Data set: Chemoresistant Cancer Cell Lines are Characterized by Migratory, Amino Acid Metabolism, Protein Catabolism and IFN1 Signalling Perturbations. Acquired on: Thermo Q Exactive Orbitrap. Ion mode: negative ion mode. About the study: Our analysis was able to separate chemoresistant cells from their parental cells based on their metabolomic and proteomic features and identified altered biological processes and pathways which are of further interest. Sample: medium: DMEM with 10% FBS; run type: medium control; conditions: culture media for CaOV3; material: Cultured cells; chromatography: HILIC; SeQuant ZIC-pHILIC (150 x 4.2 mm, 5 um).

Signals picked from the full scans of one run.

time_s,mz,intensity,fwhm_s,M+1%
1199,330.662,3.1e6,90,-
1199,216.795,2.9e6,117,-
1203,212.800,3.3e6,135,-
1208,332.659,3.5e6,90,-
1270,131.082,7.9e6,11,5
1312,145.098,6.7e6,14,7
1388,173.104,5.8e7,24,-
1388,131.082,4.3e6,24,5
1388,347.215,2.8e6,19,13
1391,174.107,3.8e6,23,7
1428,232.763,6.7e6,122,-
1428,230.766,3.5e6,123,-
1429,234.761,4.8e6,122,-
1619,134.865,6.8e6,8,-
1619,223.798,5.9e6,7,1
1619,170.833,5.6e6,5,-
1619,172.830,4.3e6,5,-
1619,168.836,4.1e6,5,-
1619,221.800,3.8e6,7,-
1620,214.832,9.6e6,7,2
1620,212.834,8.2e6,7,2
1620,123.902,7.7e6,7,1
1620,312.730,5.2e6,7,3
1620,172.958,2.9e6,9,-
1621,303.765,4.4e6,7,4
1622,169.834,3.0e6,6,-
1622,301.767,2.8e6,7,3
1625,94.980,3.3e7,7,-
1627,96.969,1.5e7,13,-
1631,166.054,1.2e7,44,6
1635,114.936,2.8e7,21,2
1637,203.868,1.5e7,24,4
1638,199.170,2.1e7,15,13
1638,294.799,5.3e6,19,-
1638,207.865,3.1e6,24,-
1639,292.801,3.9e6,26,-
1645,514.329,1.9e7,31,21
1645,265.147,5.1e6,30,-
1646,241.217,5.3e6,29,-
1647,283.264,8.8e6,29,20
1648,225.160,5.9e7,32,13
1648,513.328,4.9e7,33,-
1648,451.328,4.3e7,34,27
1648,255.232,4.1e7,29,18
1648,739.496,3.1e7,31,46
1648,677.495,1.7e7,33,44
1648,487.305,4.5e6,19,31
1651,227.201,5.0e7,32,15
1663,134.865,8.9e6,16,-
1663,136.863,3.1e6,16,-
1665,132.868,8.6e6,18,-
1669,232.763,8.5e6,18,-
1669,234.761,6.1e6,18,-
1669,230.766,4.7e6,17,-
1676,214.797,3.7e6,20,-
1678,96.935,4.8e6,9,-
1680,312.730,4.1e6,38,-
1680,314.728,3.5e6,37,-
1682,383.697,5.7e6,29,4
1682,381.699,2.9e6,29,-
1687,96.935,7.8e6,9,-
1694,96.935,1.0e7,6,-
1703,96.935,1.2e7,10,-
1709,96.935,1.3e7,5,-
1716,96.935,1.5e7,7,-
1718,189.864,7.3e6,108,-
1723,96.935,1.6e7,6,-
1725,185.868,3.6e7,108,1
1729,96.935,1.7e7,7,-
1729,176.868,5.9e6,110,-
1734,96.935,1.7e7,4,-
1742,178.866,5.2e6,109,-
1743,98.934,8.7e6,131,-
1763,96.935,1.5e7,5,-
1803,96.935,1.1e7,5,-
1813,96.935,1.1e7,14,-
1824,96.935,1.0e7,5,-
1824,98.934,5.1e6,33,-
1827,96.935,1.1e7,4,-
1837,96.935,9.7e6,15,-
1855,98.934,4.4e6,10,-
1872,96.935,8.3e6,9,-
1880,96.935,8.5e6,5,-
1892,96.935,8.1e6,14,-
1898,96.935,7.8e6,4,-
1903,96.935,7.9e6,5,-
